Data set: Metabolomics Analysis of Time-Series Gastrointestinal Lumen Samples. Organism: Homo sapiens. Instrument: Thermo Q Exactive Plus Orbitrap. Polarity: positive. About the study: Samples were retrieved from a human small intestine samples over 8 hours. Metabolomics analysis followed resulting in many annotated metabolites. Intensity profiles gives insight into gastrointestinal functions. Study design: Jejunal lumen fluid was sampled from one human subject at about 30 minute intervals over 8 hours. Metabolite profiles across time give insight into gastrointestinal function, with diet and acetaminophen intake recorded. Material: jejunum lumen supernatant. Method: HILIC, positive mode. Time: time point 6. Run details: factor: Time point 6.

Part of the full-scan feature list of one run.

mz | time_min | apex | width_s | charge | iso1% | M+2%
135.102 | 3.50 | 7.0e5 | 5 | - | - | -
431.393 | 3.50 | 1.3e6 | 5 | 1 | 27 | -
214.037 | 3.50 | 2.3e5 | 1 | - | - | -
170.118 | 3.50 | 1.8e5 | 6 | - | - | -
77.039 | 3.51 | 1.7e6 | 3 | - | - | -
74.097 | 3.51 | 1.8e6 | 3 | - | - | -
101.079 | 3.51 | 6.6e5 | 4 | - | - | -
60.045 | 3.52 | 8.1e5 | 4 | - | - | -
125.108 | 3.52 | 1.7e5 | 5 | - | - | -
144.983 | 3.53 | 2.2e6 | 18 | - | - | -
61.040 | 3.53 | 7.1e5 | 1 | - | - | -
74.097 | 3.53 | 1.8e6 | 1 | 1 | 7 | -
100.078 | 3.53 | 1.6e5 | 3 | - | - | -
146.981 | 3.56 | 1.1e6 | 4 | - | - | -
135.102 | 3.57 | 7.4e5 | 39 | - | - | -
61.040 | 3.57 | 7.0e5 | 6 | - | - | -
77.039 | 3.58 | 1.8e6 | 5 | - | - | -
60.045 | 3.58 | 9.1e5 | 2 | - | - | -
88.112 | 3.58 | 8.7e5 | 6 | - | - | -
102.128 | 3.58 | 1.4e6 | 5 | - | - | -
212.103 | 3.58 | 3.3e5 | 5 | - | - | -
428.193 | 3.58 | 1.7e5 | 7 | - | - | -
214.144 | 3.59 | 3.7e5 | 3 | - | - | -
74.097 | 3.60 | 1.7e6 | 4 | - | - | -
303.072 | 3.60 | 1.8e5 | 22 | - | - | -
88.112 | 3.61 | 9.0e5 | 2 | - | - | -
89.060 | 3.61 | 2.1e5 | 24 | - | - | -
121.966 | 3.62 | 2.0e5 | 38 | - | - | -
142.004 | 3.63 | 2.1e5 | 36 | - | - | -
88.112 | 3.63 | 8.4e5 | 2 | - | - | -
220.118 | 3.64 | 4.5e5 | 7 | - | - | -
392.120 | 3.64 | 6.3e5 | 12 | - | - | -
330.119 | 3.64 | 2.1e5 | 16 | - | - | -
108.081 | 3.64 | 1.6e5 | 38 | - | - | -
77.039 | 3.65 | 1.8e6 | 4 | - | - | -
74.097 | 3.66 | 1.8e6 | 3 | - | - | -
214.148 | 3.67 | 5.8e5 | 5 | 1 | 12 | -
364.088 | 3.67 | 5.4e5 | 13 | - | - | -
358.296 | 3.67 | 2.2e5 | 5 | 1 | 31 | -
102.128 | 3.67 | 1.6e6 | 3 | - | - | -
404.366 | 3.68 | 4.3e5 | 5 | - | - | -
100.079 | 3.68 | 1.6e5 | 2 | - | - | -
214.036 | 3.68 | 4.8e5 | 3 | - | - | -
369.044 | 3.68 | 2.1e5 | 11 | - | - | -
214.068 | 3.68 | 1.6e5 | 16 | - | - | -
101.079 | 3.69 | 6.4e5 | 9 | - | - | -
61.040 | 3.69 | 6.4e5 | 11 | - | - | -
77.039 | 3.70 | 1.9e6 | 3 | - | - | -
403.362 | 3.70 | 1.6e6 | 6 | - | - | -
214.102 | 3.70 | 1.1e6 | 43 | - | - | -
88.112 | 3.70 | 9.2e5 | 7 | - | - | -
214.145 | 3.70 | 4.6e5 | 3 | - | - | -
214.113 | 3.70 | 2.1e5 | 2 | - | - | -
347.062 | 3.70 | 2.0e5 | 12 | - | - | -
60.045 | 3.70 | 8.5e5 | 4 | - | - | -
146.981 | 3.72 | 9.5e5 | 7 | - | - | -
231.085 | 3.72 | 3.6e5 | 6 | - | - | -
178.134 | 3.72 | 2.8e5 | 10 | - | - | -
214.034 | 3.76 | 5.7e5 | 4 | - | - | -
465.333 | 3.76 | 1.6e5 | 12 | - | - | -
214.068 | 3.76 | 1.6e5 | 5 | - | - | -
214.102 | 3.77 | 9.5e5 | 10 | - | - | -
60.045 | 3.77 | 8.2e5 | 4 | - | - | -
89.060 | 3.77 | 2.0e5 | 17 | - | - | -
74.097 | 3.77 | 1.8e6 | 10 | - | - | -
88.112 | 3.77 | 8.5e5 | 3 | - | - | -
78.042 | 3.77 | 1.6e5 | 3 | - | - | -
163.133 | 3.77 | 1.1e6 | 12 | - | - | -
598.251 | 3.79 | 1.8e5 | 7 | 1 | 38 | -
150.092 | 3.79 | 1.7e5 | 6 | - | - | -
214.148 | 3.80 | 5.7e5 | 8 | - | - | -
95.049 | 3.80 | 4.0e5 | 31 | - | - | -
286.114 | 3.81 | 2.2e5 | 8 | - | - | -
291.069 | 3.82 | 2.4e5 | 6 | - | - | -
139.051 | 3.83 | 4.9e5 | 6 | - | - | -
142.004 | 3.83 | 1.9e5 | 9 | - | - | -
77.039 | 3.83 | 1.6e6 | 3 | 1 | 8 | -
88.112 | 3.83 | 8.7e5 | 3 | - | - | -
144.983 | 3.83 | 2.1e6 | 17 | - | - | -
146.981 | 3.83 | 9.8e5 | 4 | - | - | -
146.981 | 3.85 | 9.2e5 | 4 | - | - | -
214.150 | 3.86 | 5.0e5 | 3 | - | - | -
77.039 | 3.87 | 1.7e6 | 5 | - | - | -
100.078 | 3.87 | 1.8e5 | 2 | - | - | -
101.079 | 3.88 | 6.6e5 | 21 | - | - | -
77.039 | 3.89 | 1.4e6 | 2 | - | - | -
470.289 | 3.90 | 1.3e6 | 14 | 1 | 34 | -
88.112 | 3.90 | 9.0e5 | 3 | - | - | -
188.107 | 3.90 | 1.8e5 | 7 | - | - | -
135.117 | 3.90 | 1.6e5 | 7 | - | - | -
375.331 | 3.91 | 1.9e6 | 5 | 1 | 23 | 2
92.037 | 3.91 | 3.9e5 | 2 | - | - | -
460.271 | 3.91 | 1.7e5 | 36 | - | - | -
89.079 | 3.91 | 1.6e5 | 4 | - | - | -
88.112 | 3.94 | 8.9e5 | 4 | - | - | -
142.004 | 3.95 | 1.6e5 | 1 | - | - | -
77.039 | 3.96 | 1.6e6 | 4 | - | - | -
103.131 | 3.97 | 2.0e5 | 10 | - | - | -
214.036 | 3.97 | 4.1e5 | 2 | - | - | -
225.149 | 3.97 | 2.5e5 | 11 | - | - | -
207.139 | 3.98 | 2.1e6 | 10 | - | - | -
231.111 | 3.99 | 2.0e5 | 7 | - | - | -
387.202 | 3.99 | 7.1e5 | 11 | 1 | 29 | -
214.109 | 3.99 | 2.2e5 | 18 | - | - | -
77.039 | 3.99 | 1.6e6 | 2 | 1 | 8 | -
432.260 | 3.99 | 1.0e6 | 10 | 1 | 27 | -
409.184 | 3.99 | 5.8e5 | 10 | 1 | 26 | -
208.142 | 3.99 | 3.6e5 | 10 | - | - | -
100.078 | 3.99 | 1.6e5 | 1 | - | - | -
61.040 | 4.00 | 6.8e5 | 19 | - | - | -
89.060 | 4.00 | 2.3e5 | 10 | - | - | -
95.086 | 4.00 | 2.1e5 | 12 | - | - | -
74.097 | 4.02 | 1.7e6 | 5 | - | - | -
146.981 | 4.02 | 9.4e5 | 11 | - | - | -
77.039 | 4.03 | 1.6e6 | 3 | 1 | 8 | -
214.148 | 4.04 | 6.4e5 | 8 | - | - | -
88.112 | 4.06 | 9.6e5 | 5 | - | - | -
74.097 | 4.07 | 1.6e6 | 2 | - | - | -
102.128 | 4.09 | 1.7e6 | 4 | - | - | -
74.097 | 4.10 | 1.6e6 | 2 | - | - | -
60.045 | 4.11 | 8.6e5 | 5 | - | - | -
231.111 | 4.11 | 2.3e5 | 4 | - | - | -
77.039 | 4.12 | 1.6e6 | 2 | - | - | -
214.030 | 4.12 | 4.3e5 | 4 | - | - | -
60.045 | 4.12 | 9.0e5 | 1 | - | - | -
74.097 | 4.13 | 1.7e6 | 1 | - | - | -
198.177 | 4.13 | 2.4e5 | 3 | - | - | -
84.081 | 4.14 | 1.9e5 | 80 | - | - | -
88.112 | 4.14 | 9.7e5 | 5 | - | - | -
60.045 | 4.14 | 8.1e5 | 2 | - | - | -
61.040 | 4.14 | 6.2e5 | 2 | - | - | -
124.087 | 4.15 | 4.2e5 | 20 | - | - | -
214.151 | 4.15 | 3.4e5 | 2 | - | - | -
214.145 | 4.16 | 5.7e5 | 2 | - | - | -
77.039 | 4.17 | 2.0e6 | 3 | - | - | -
74.097 | 4.18 | 1.8e6 | 3 | - | - | -
102.128 | 4.18 | 1.5e6 | 6 | - | - | -
123.100 | 4.18 | 8.4e5 | 3 | - | - | -
135.102 | 4.19 | 7.2e5 | 94 | - | - | -
214.035 | 4.19 | 5.2e5 | 2 | - | - | -
78.042 | 4.19 | 1.6e5 | 1 | - | - | -
60.045 | 4.20 | 8.6e5 | 4 | - | - | -
214.113 | 4.21 | 1.7e5 | 28 | - | - | -
61.040 | 4.21 | 6.0e5 | 9 | - | - | -
74.097 | 4.22 | 1.6e6 | 3 | - | - | -
146.981 | 4.22 | 9.1e5 | 7 | - | - | -
214.148 | 4.22 | 6.2e5 | 5 | - | - | -
356.280 | 4.22 | 1.6e5 | 5 | - | - | -
198.177 | 4.23 | 2.1e5 | 2 | - | - | -
109.076 | 4.24 | 2.8e5 | 6 | - | - | -
301.119 | 4.24 | 1.8e5 | 8 | - | - | -
214.146 | 4.25 | 5.2e5 | 4 | - | - | -
60.045 | 4.25 | 8.0e5 | 2 | - | - | -
60.045 | 4.28 | 8.9e5 | 4 | - | - | -
114.092 | 4.28 | 4.8e5 | 21 | - | - | -
107.071 | 4.28 | 1.7e5 | 37 | - | - | -
74.097 | 4.29 | 1.7e6 | 5 | - | - | -
108.081 | 4.29 | 1.8e5 | 27 | - | - | -
102.128 | 4.29 | 1.5e6 | 5 | - | - | -
214.148 | 4.30 | 5.9e5 | 6 | - | - | -
214.102 | 4.31 | 1.1e6 | 25 | - | - | -
196.181 | 4.32 | 1.6e5 | 19 | - | - | -
224.201 | 4.32 | 1.6e5 | 55 | - | - | -
156.139 | 4.33 | 2.0e5 | 6 | - | - | -
88.112 | 4.34 | 1.4e6 | 20 | - | - | -
431.385 | 4.34 | 8.3e5 | 62 | 1 | 27 | -
61.040 | 4.34 | 5.6e5 | 3 | - | - | -
113.108 | 4.34 | 1.6e5 | 15 | - | - | -
196.155 | 4.34 | 2.3e5 | 25 | - | - | -
72.081 | 4.35 | 1.9e5 | 19 | - | - | -
214.030 | 4.37 | 3.8e5 | 2 | - | - | -
146.981 | 4.37 | 9.9e5 | 3 | - | - | -
214.033 | 4.37 | 6.1e5 | 6 | 1 | 10 | -
214.145 | 4.37 | 4.9e5 | 4 | - | - | -
198.177 | 4.37 | 2.0e5 | 8 | - | - | -
89.060 | 4.38 | 2.3e5 | 49 | - | - | -
60.045 | 4.38 | 9.0e5 | 4 | 1 | 4 | -
406.187 | 4.38 | 2.5e5 | 7 | - | - | -
239.149 | 4.38 | 2.2e5 | 32 | - | - | -
144.983 | 4.39 | 2.2e6 | 22 | - | - | -
60.045 | 4.42 | 7.8e5 | 2 | - | - | -
214.036 | 4.42 | 3.7e5 | 3 | - | - | -
77.039 | 4.43 | 1.6e6 | 3 | - | - | -
146.981 | 4.43 | 1.1e6 | 4 | - | - | -
360.166 | 4.44 | 9.6e5 | 8 | 1 | 18 | -
60.045 | 4.44 | 8.2e5 | 2 | - | - | -
365.122 | 4.44 | 4.5e5 | 9 | 1 | 20 | -
77.039 | 4.45 | 1.5e6 | 3 | - | - | -
388.198 | 4.45 | 4.9e5 | 8 | 1 | 27 | -
137.046 | 4.45 | 2.9e5 | 5 | - | - | -
130.159 | 4.45 | 1.7e5 | 27 | - | - | -
102.128 | 4.46 | 1.6e6 | 2 | - | - | -
163.133 | 4.46 | 1.1e6 | 106 | - | - | -
151.097 | 4.46 | 8.6e5 | 37 | - | - | -
273.254 | 4.46 | 1.9e5 | 57 | - | - | -
142.004 | 4.46 | 1.8e5 | 10 | - | - | -
302.233 | 4.47 | 1.2e6 | 8 | 1 | 17 | -
146.981 | 4.47 | 1.2e6 | 3 | - | - | -
80.134 | 4.47 | 6.5e5 | 3 | - | - | -
61.040 | 4.47 | 6.2e5 | 7 | - | - | -
214.031 | 4.47 | 6.0e5 | 9 | - | - | -
230.141 | 4.48 | 3.3e5 | 40 | - | - | -
328.249 | 4.48 | 3.3e5 | 8 | 1 | 21 | -
484.310 | 4.49 | 2.1e5 | 3 | - | - | -
88.112 | 4.49 | 1.2e6 | 3 | - | - | -
146.981 | 4.50 | 1.3e6 | 12 | - | - | -
80.134 | 4.50 | 6.5e5 | 2 | - | - | -
197.067 | 4.50 | 4.4e5 | 4 | - | - | -
466.300 | 4.50 | 3.9e5 | 4 | 1 | 34 | -
501.337 | 4.50 | 2.3e5 | 5 | 1 | 28 | -
60.045 | 4.51 | 9.4e5 | 4 | - | - | -
170.060 | 4.51 | 2.5e5 | 5 | - | - | -
214.146 | 4.51 | 6.0e5 | 6 | 1 | 12 | -
245.093 | 4.51 | 5.6e5 | 5 | 1 | 20 | -
148.061 | 4.53 | 2.5e5 | 8 | - | - | -
77.039 | 4.54 | 1.5e6 | 4 | - | - | -
334.114 | 4.54 | 1.4e6 | 5 | 1 | 22 | -
311.038 | 4.54 | 4.9e5 | 5 | 1 | 14 | -
214.113 | 4.54 | 1.9e5 | 6 | - | - | -
114.092 | 4.55 | 4.0e5 | 22 | - | - | -
192.102 | 4.55 | 2.1e5 | 5 | - | - | -
283.104 | 4.56 | 1.0e6 | 5 | 1 | 10 | -
472.305 | 4.56 | 6.2e5 | 6 | 1 | 30 | -
142.004 | 4.56 | 1.7e5 | 2 | - | - | -
386.291 | 4.57 | 6.3e5 | 8 | 1 | 24 | -
151.062 | 4.58 | 1.2e6 | 6 | - | - | -
453.345 | 4.58 | 6.5e5 | 11 | - | - | -
496.384 | 4.58 | 6.0e5 | 7 | 1 | 20 | -
214.035 | 4.58 | 5.0e5 | 5 | - | - | -
314.233 | 4.58 | 4.0e5 | 7 | - | - | -
102.128 | 4.59 | 1.9e6 | 9 | - | - | -
414.301 | 4.60 | 6.8e5 | 6 | 1 | 28 | -
495.380 | 4.61 | 2.1e6 | 7 | - | - | -
285.124 | 4.61 | 1.8e5 | 8 | - | - | -
60.045 | 4.61 | 9.4e5 | 10 | - | - | -
270.156 | 4.61 | 1.7e5 | 4 | - | - | -
194.118 | 4.61 | 1.7e5 | 36 | - | - | -
454.348 | 4.61 | 1.7e5 | 9 | - | - | -
210.061 | 4.62 | 2.2e5 | 4 | - | - | -
383.400 | 4.63 | 4.6e5 | 6 | - | - | -
207.087 | 4.63 | 2.1e5 | 4 | - | - | -
92.037 | 4.63 | 4.1e5 | 1 | - | - | -
494.349 | 4.63 | 2.7e5 | 4 | 1 | 38 | -
301.119 | 4.63 | 1.7e5 | 8 | - | - | -
358.260 | 4.64 | 1.7e6 | 5 | 1 | 22 | -
184.064 | 4.64 | 6.1e5 | 4 | - | - | -
206.103 | 4.64 | 2.6e5 | 5 | - | - | -
466.300 | 4.64 | 2.3e5 | 3 | 1 | 28 | -
501.337 | 4.64 | 2.1e5 | 3 | 1 | 42 | -
484.364 | 4.65 | 1.6e5 | 10 | - | - | -
69.045 | 4.66 | 4.1e5 | 1 | - | - | -
130.087 | 4.66 | 1.8e5 | 3 | - | - | -
198.177 | 4.67 | 2.2e5 | 2 | - | - | -
142.004 | 4.67 | 1.9e5 | 3 | - | - | -
356.244 | 4.67 | 1.7e5 | 5 | - | - | -
77.039 | 4.68 | 1.5e6 | 5 | 1 | 9 | -
418.208 | 4.68 | 2.1e5 | 5 | - | - | -
215.140 | 4.68 | 1.7e5 | 3 | - | - | -
102.128 | 4.69 | 1.9e6 | 5 | - | - | -
390.177 | 4.69 | 2.4e5 | 5 | - | - | -
247.080 | 4.69 | 2.2e5 | 9 | - | - | -
395.132 | 4.69 | 1.6e5 | 4 | - | - | -
101.079 | 4.69 | 6.3e5 | 79 | - | - | -
300.218 | 4.69 | 2.5e5 | 6 | 1 | 14 | -
206.052 | 4.69 | 1.6e5 | 9 | - | - | -
207.059 | 4.72 | 1.8e6 | 7 | 1 | 13 | 6
479.119 | 4.72 | 1.1e6 | 11 | 1 | 27 | -
524.178 | 4.72 | 1.7e5 | 5 | 1 | 34 | -
501.101 | 4.72 | 4.6e5 | 9 | 1 | 29 | -
317.066 | 4.73 | 2.6e5 | 7 | - | - | -
125.071 | 4.73 | 2.1e5 | 39 | - | - | -
77.039 | 4.74 | 1.5e6 | 3 | - | - | -
79.021 | 4.74 | 2.9e5 | 27 | - | - | -
289.093 | 4.74 | 2.6e5 | 4 | - | - | -
290.270 | 4.74 | 1.9e5 | 16 | - | - | -
88.112 | 4.75 | 1.3e6 | 2 | - | - | -
411.127 | 4.76 | 2.3e5 | 5 | - | - | -
223.989 | 4.76 | 2.1e5 | 53 | - | - | -
94.065 | 4.77 | 1.3e6 | 2 | - | - | -
84.064 | 4.77 | 3.7e5 | 87 | - | - | -
434.203 | 4.77 | 2.3e5 | 4 | - | - | -
290.230 | 4.77 | 1.7e5 | 4 | - | - | -
89.079 | 4.77 | 1.6e5 | 14 | - | - | -
102.128 | 4.77 | 2.0e6 | 6 | - | - | -
77.039 | 4.77 | 1.6e6 | 6 | - | - | -
214.035 | 4.78 | 6.0e5 | 2 | - | - | -
214.150 | 4.78 | 4.6e5 | 1 | - | - | -
227.092 | 4.78 | 4.2e5 | 4 | - | - | -
142.004 | 4.78 | 1.8e5 | 5 | - | - | -
214.068 | 4.78 | 1.7e5 | 7 | - | - | -
88.112 | 4.78 | 1.4e6 | 4 | - | - | -
60.045 | 4.79 | 1.1e6 | 4 | - | - | -
84.081 | 4.79 | 5.9e5 | 11 | 1 | 5 | -
142.004 | 4.80 | 1.8e5 | 2 | - | - | -
105.954 | 4.80 | 1.8e5 | 17 | - | - | -
146.981 | 4.81 | 1.5e6 | 16 | 1 | 5 | -
136.062 | 4.81 | 7.0e5 | 2 | - | - | -
214.031 | 4.81 | 6.6e5 | 7 | 1 | 12 | -
130.159 | 4.81 | 2.6e5 | 23 | 1 | 12 | -
72.081 | 4.82 | 1.9e5 | 19 | - | - | -
80.050 | 4.82 | 1.8e5 | 17 | - | - | -
310.202 | 4.82 | 4.8e5 | 5 | 1 | 20 | -
214.071 | 4.82 | 3.2e5 | 36 | - | - | -
358.260 | 4.83 | 7.7e5 | 4 | 1 | 22 | -
94.065 | 4.83 | 2.0e6 | 3 | - | - | -
136.062 | 4.83 | 1.2e6 | 3 | 1 | 3 | -
88.112 | 4.84 | 1.5e6 | 9 | - | - | -
268.264 | 4.84 | 1.5e6 | 3 | 1 | 16 | -
214.102 | 4.84 | 1.0e6 | 40 | - | - | -
257.114 | 4.84 | 8.1e5 | 4 | 1 | 10 | -
61.040 | 4.84 | 5.8e5 | 36 | - | - | -
102.128 | 4.85 | 2.2e6 | 5 | - | - | -
274.275 | 4.85 | 5.7e5 | 23 | 1 | 21 | -
735.590 | 4.86 | 4.8e5 | 2 | 1 | 55 | -
585.377 | 4.86 | 2.0e5 | 3 | - | - | -
474.311 | 4.86 | 1.7e5 | 4 | - | - | -
481.219 | 4.87 | 1.9e5 | 4 | - | - | -
107.086 | 4.89 | 1.7e5 | 4 | - | - | -
450.352 | 4.90 | 6.6e5 | 4 | - | - | -
471.283 | 4.90 | 2.6e5 | 9 | - | - | -
131.086 | 4.90 | 2.2e5 | 2 | - | - | -
103.824 | 4.90 | 2.1e5 | 3 | - | - | -
881.625 | 4.90 | 1.8e5 | 4 | - | - | -
116.837 | 4.90 | 1.7e5 | 3 | - | - | -
356.244 | 4.90 | 1.5e5 | 5 | - | - | -
77.039 | 4.91 | 1.8e6 | 24 | - | - | -
108.076 | 4.91 | 1.2e6 | 4 | - | - | -
473.308 | 4.91 | 8.7e5 | 15 | - | - | -
494.360 | 4.91 | 8.1e5 | 11 | - | - | -
108.078 | 4.91 | 7.3e5 | 4 | - | - | -
103.573 | 4.91 | 7.1e5 | 5 | - | - | -
453.331 | 4.91 | 6.8e5 | 4 | - | - | -
339.269 | 4.91 | 6.0e5 | 4 | 1 | 25 | -
488.279 | 4.91 | 4.4e5 | 8 | - | - | -
103.575 | 4.91 | 4.4e5 | 4 | - | - | -
119.086 | 4.91 | 3.3e5 | 5 | - | - | -
108.326 | 4.91 | 3.1e5 | 4 | - | - | -
112.829 | 4.91 | 2.8e5 | 4 | - | - | -
116.835 | 4.91 | 2.5e5 | 4 | - | - | -
450.369 | 4.91 | 2.3e5 | 4 | - | - | -
128.062 | 4.91 | 2.3e5 | 3 | - | - | -
145.102 | 4.91 | 2.2e5 | 4 | - | - | -
117.070 | 4.91 | 1.9e5 | 3 | - | - | -
444.381 | 4.91 | 1.8e5 | 5 | - | - | -
91.054 | 4.91 | 8.7e5 | 4 | - | - | -
105.070 | 4.91 | 5.9e5 | 4 | - | - | -
287.278 | 4.91 | 3.1e5 | 2 | - | - | -
201.164 | 4.91 | 2.7e5 | 4 | - | - | -
79.054 | 4.91 | 2.4e5 | 3 | - | - | -
108.329 | 4.91 | 2.2e5 | 4 | - | - | -
81.070 | 4.91 | 2.0e5 | 3 | - | - | -
304.179 | 4.92 | 3.7e5 | 3 | - | - | -
115.055 | 4.92 | 2.9e5 | 4 | - | - | -
425.240 | 4.92 | 2.2e5 | 4 | - | - | -
129.070 | 4.92 | 2.0e5 | 6 | - | - | -
133.102 | 4.92 | 1.7e5 | 4 | - | - | -
481.365 | 4.93 | 4.8e5 | 12 | - | - | -
214.151 | 4.93 | 4.6e5 | 5 | - | - | -
142.997 | 4.93 | 1.9e5 | 5 | - | - | -
102.128 | 4.94 | 1.9e6 | 2 | - | - | -
214.144 | 4.94 | 5.0e5 | 5 | - | - | -
214.109 | 4.94 | 3.0e5 | 16 | - | - | -
60.045 | 4.95 | 1.2e6 | 9 | - | - | -
123.965 | 4.95 | 1.6e5 | 4 | - | - | -
214.068 | 4.96 | 1.5e5 | 4 | - | - | -
116.107 | 4.97 | 1.7e5 | 6 | - | - | -
448.307 | 4.97 | 5.4e5 | 6 | 1 | 37 | -
430.297 | 4.97 | 3.5e5 | 5 | 1 | 28 | -
197.081 | 4.97 | 2.9e5 | 4 | - | - | -
214.148 | 4.99 | 6.8e5 | 29 | - | - | -
107.086 | 4.99 | 2.0e5 | 3 | - | - | -
128.062 | 4.99 | 1.9e5 | 4 | - | - | -
131.086 | 4.99 | 1.8e5 | 3 | - | - | -
115.055 | 4.99 | 1.8e5 | 4 | - | - | -
181.053 | 4.99 | 1.7e5 | 4 | - | - | -
112.578 | 5.00 | 1.5e6 | 4 | - | - | -
112.581 | 5.00 | 8.5e5 | 4 | - | - | -
112.829 | 5.00 | 4.3e5 | 4 | - | - | -
510.382 | 5.00 | 3.2e5 | 4 | - | - | -
112.832 | 5.00 | 2.4e5 | 4 | - | - | -
142.004 | 5.00 | 2.3e5 | 18 | - | - | -
93.070 | 5.00 | 1.8e5 | 4 | - | - | -
84.081 | 5.02 | 9.7e5 | 14 | - | - | -
286.202 | 5.02 | 9.1e5 | 4 | 1 | 17 | -
116.144 | 5.02 | 3.7e5 | 56 | - | - | -
118.123 | 5.03 | 5.5e5 | 3 | - | - | -
214.145 | 5.03 | 5.1e5 | 2 | - | - | -
210.062 | 5.03 | 4.0e5 | 4 | - | - | -
672.318 | 5.03 | 1.6e5 | 3 | - | - | -
119.069 | 5.03 | 3.4e5 | 131 | - | - | -
371.328 | 5.03 | 2.2e5 | 5 | - | - | -
139.087 | 5.03 | 1.6e5 | 4 | - | - | -
74.097 | 5.04 | 1.4e6 | 3 | - | - | -
123.965 | 5.04 | 1.6e5 | 4 | - | - | -
431.385 | 5.05 | 3.8e5 | 4 | 1 | 29 | -
325.090 | 5.05 | 2.1e5 | 3 | - | - | -
320.135 | 5.05 | 1.9e5 | 3 | - | - | -
554.224 | 5.05 | 1.9e5 | 2 | - | - | -
130.159 | 5.06 | 1.8e5 | 18 | - | - | -
200.074 | 5.06 | 1.7e5 | 3 | - | - | -
